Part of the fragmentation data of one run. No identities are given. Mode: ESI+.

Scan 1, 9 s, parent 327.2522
DOMINANT, >50%: 327.250 | MAJOR, 15-50%: 215.022 152.062 | MINOR, 4-15%: 244.926 228.090 153.071 127.114 98.985 57.072 | TRACE, <4%: 309.215 251.059 251.045 250.998 245.092 244.089 233.033 229.097 227.083 222.146 204.948 204.938 180.977 174.990 168.055 162.929 151.054 138.995 137.024 128.957 109.099 81.072 77.039 67.063 59.065

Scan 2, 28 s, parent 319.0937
DOMINANT, >50%: 319.091 | MINOR, 4-15%: 138.938 | TRACE, <4%: 301.184 277.955 236.944 215.119 160.903 144.929 136.939 85.038

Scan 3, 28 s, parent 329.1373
DOMINANT, >50%: 329.136 | MAJOR, 15-50%: 242.961 | MINOR, 4-15%: 312.222 294.186 287.135 269.116 247.125 247.011 242.968 164.990 133.112 121.005 78.956 | TRACE, <4%: 210.117 176.078 120.965 98.985

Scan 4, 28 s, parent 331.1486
DOMINANT, >50%: 331.151 | MAJOR, 15-50%: 313.095 249.159 | MINOR, 4-15%: 314.163 314.133 314.036 296.239 296.202 278.222 269.952 249.049 243.001 230.071 206.093 200.951 189.085 166.947 150.031 149.024 123.007 121.004 92.058 91.070 78.961 | TRACE, <4%: 296.221 269.073 128.061 104.991 91.053

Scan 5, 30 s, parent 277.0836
DOMINANT, >50%: 277.085 | MAJOR, 15-50%: 242.183 219.173 98.978 | MINOR, 4-15%: 260.191 219.188 186.120 185.113 175.028 158.998 158.012 157.017 140.114 133.098 | TRACE, <4%: 231.060 217.068 208.093 199.036 157.046 108.096 93.071 91.060 70.078 69.070 57.077

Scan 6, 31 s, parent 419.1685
DOMINANT, >50%: 419.170 | MAJOR, 15-50%: 402.206 | MINOR, 4-15%: 401.150 373.119 359.077 329.134 265.117 119.052 105.072 | TRACE, <4%: 388.190 265.101 91.056

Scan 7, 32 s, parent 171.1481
DOMINANT, >50%: 171.150 | MAJOR, 15-50%: 89.073 72.046 | MINOR, 4-15%: 83.086 55.057 | TRACE, <4%: 153.130 129.071 128.060 56.018

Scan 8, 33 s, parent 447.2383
DOMINANT, >50%: 447.240 | MAJOR, 15-50%: 59.064 | MINOR, 4-15%: 430.204 416.213 119.085 | TRACE, <4%: 219.176 147.066 135.081 129.054 120.087 105.072 60.067 60.059

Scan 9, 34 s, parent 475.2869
DOMINANT, >50%: 88.114 59.064 | MAJOR, 15-50%: 387.181 89.115 60.064 | MINOR, 4-15%: 458.206 416.205 307.105 135.083 121.062 120.092 119.083 60.086 | TRACE, <4%: 338.165 88.075

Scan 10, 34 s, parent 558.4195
DOMINANT, >50%: 558.415 | MAJOR, 15-50%: 541.392 | MINOR, 4-15%: 291.215 233.174 175.132 117.091 59.052 | TRACE, <4%: 541.446 498.211 438.191 407.301 355.282 349.259 251.194 157.121

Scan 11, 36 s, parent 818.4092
DOMINANT, >50%: 415.213 | MAJOR, 15-50%: 818.413 432.239 387.181 | MINOR, 4-15%: 404.206 281.139 119.086 | TRACE, <4%: 135.081

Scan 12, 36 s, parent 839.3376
DOMINANT, >50%: 453.168 | MAJOR, 15-50%: 425.136 | MINOR, 4-15%: 839.342

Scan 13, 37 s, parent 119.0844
DOMINANT, >50%: 119.087 91.056 | MAJOR, 15-50%: 117.072 77.040 65.042 | MINOR, 4-15%: 115.053 104.060 103.057 79.056 78.050 60.047 59.055 51.025 | TRACE, <4%: 67.058 60.054 59.072 58.067 50.024

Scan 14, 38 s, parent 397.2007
DOMINANT, >50%: 397.198 119.086 | MINOR, 4-15%: 277.107 133.066 91.054 | TRACE, <4%: 256.956 199.110 198.129 149.018

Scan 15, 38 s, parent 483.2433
DOMINANT, >50%: 483.249 | MAJOR, 15-50%: 415.208 119.086 69.046 | MINOR, 4-15%: 135.079 | TRACE, <4%: 129.049

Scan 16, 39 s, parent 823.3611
DOMINANT, >50%: 437.193 | MAJOR, 15-50%: 823.362 | MINOR, 4-15%: 409.161

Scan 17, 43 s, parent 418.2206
DOMINANT, >50%: 418.219 120.089 119.085 | MAJOR, 15-50%: 121.093 | MINOR, 4-15%: 401.217 383.318 283.147 249.115 229.180 136.086 133.064 | TRACE, <4%: 383.228 383.180 281.147 274.993 274.968 267.121 257.135 256.964 231.101 229.148 137.087 135.084 134.067 122.098 121.053 118.068 117.070 108.103 92.056 91.053 78.049

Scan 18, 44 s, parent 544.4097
DOMINANT, >50%: 544.406 383.316 355.284 | MAJOR, 15-50%: 527.378 438.199 | MINOR, 4-15%: 437.191 415.255 327.253 155.142 129.102 127.112 89.060 | TRACE, <4%: 527.288 415.214 177.115 133.085 130.158 130.100 57.072

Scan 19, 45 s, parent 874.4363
DOMINANT, >50%: 460.258 443.205 415.211 | MAJOR, 15-50%: 874.434 432.235 | MINOR, 4-15%: 459.248 459.176 119.086 | TRACE, <4%: 460.168 416.200 397.201 309.131 281.135

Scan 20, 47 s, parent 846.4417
DOMINANT, >50%: 415.212 | MAJOR, 15-50%: 432.239 | MINOR, 4-15%: 846.442 281.139 119.086 | TRACE, <4%: 135.081

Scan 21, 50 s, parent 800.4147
DOMINANT, >50%: 415.211 369.182 | MAJOR, 15-50%: 800.411 432.236 386.209 | MINOR, 4-15%: 313.121 281.139 119.086 | TRACE, <4%: 397.202 135.081

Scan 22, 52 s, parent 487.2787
DOMINANT, >50%: 487.279 | MAJOR, 15-50%: 59.063 | MINOR, 4-15%: 88.114 | TRACE, <4%: 485.734 485.709 470.211 337.250 135.078 119.084 119.062 118.128 106.072 103.089 89.116 73.078

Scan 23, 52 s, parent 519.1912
DOMINANT, >50%: 437.194 | MAJOR, 15-50%: 519.194 459.179 | MINOR, 4-15%: 502.294 416.210 | TRACE, <4%: 119.085

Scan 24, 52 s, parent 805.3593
DOMINANT, >50%: 437.193 | MAJOR, 15-50%: 805.368 | MINOR, 4-15%: 391.171 | TRACE, <4%: 421.205

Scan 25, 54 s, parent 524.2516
DOMINANT, >50%: 451.163 | MAJOR, 15-50%: 395.100 | MINOR, 4-15%: 524.255 507.224 433.154 387.191 377.090 331.130 | TRACE, <4%: 450.155 394.090

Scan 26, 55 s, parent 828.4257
DOMINANT, >50%: 414.227 397.202 | MAJOR, 15-50%: 828.432 432.238 415.211 263.127 119.087 | MINOR, 4-15%: 438.198 437.188 | TRACE, <4%: 460.264 427.196 279.124

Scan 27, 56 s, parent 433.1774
DOMINANT, >50%: 416.215 | MAJOR, 15-50%: 282.143 135.081 120.090 119.086 | MINOR, 4-15%: 415.211 281.139 136.084 134.067 133.065 107.086 | TRACE, <4%: 398.202 147.068 129.055

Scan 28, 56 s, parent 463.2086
DOMINANT, >50%: 463.215 | MAJOR, 15-50%: 59.062 | MINOR, 4-15%: 422.174 | TRACE, <4%: 421.170 418.878 414.196 381.111 380.947

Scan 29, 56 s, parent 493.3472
DOMINANT, >50%: 493.348 | MAJOR, 15-50%: 59.063 | MINOR, 4-15%: 476.300 476.239 451.169 420.238 | TRACE, <4%: 449.145 437.138 433.179 433.139 395.103 395.084 387.197 364.179 351.122 349.267 349.231 344.955 331.131 327.256 308.123 307.110 281.100 275.067 256.962 252.047 165.035 97.080 89.116 88.120 88.111

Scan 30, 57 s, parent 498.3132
DOMINANT, >50%: 102.129 | MAJOR, 15-50%: 283.176 | MINOR, 4-15%: 481.397 481.374 481.174 463.364 439.178 438.195 437.213 372.983 372.972 100.118 60.082 | TRACE, <4%: 437.185 218.053 119.089 100.109

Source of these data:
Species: Homo sapiens
Study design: Human vitreous was collected during surgery from patients with different eye diseases and profiled for amino acids and lipids. The design compares diagnosis groups: epiretinal membrane, proliferative diabetic retinopathy and retinal detachment. No treatments were applied.
Clinical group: epiretinal membrane
Material: vitreous body
Method: positive mode
Project: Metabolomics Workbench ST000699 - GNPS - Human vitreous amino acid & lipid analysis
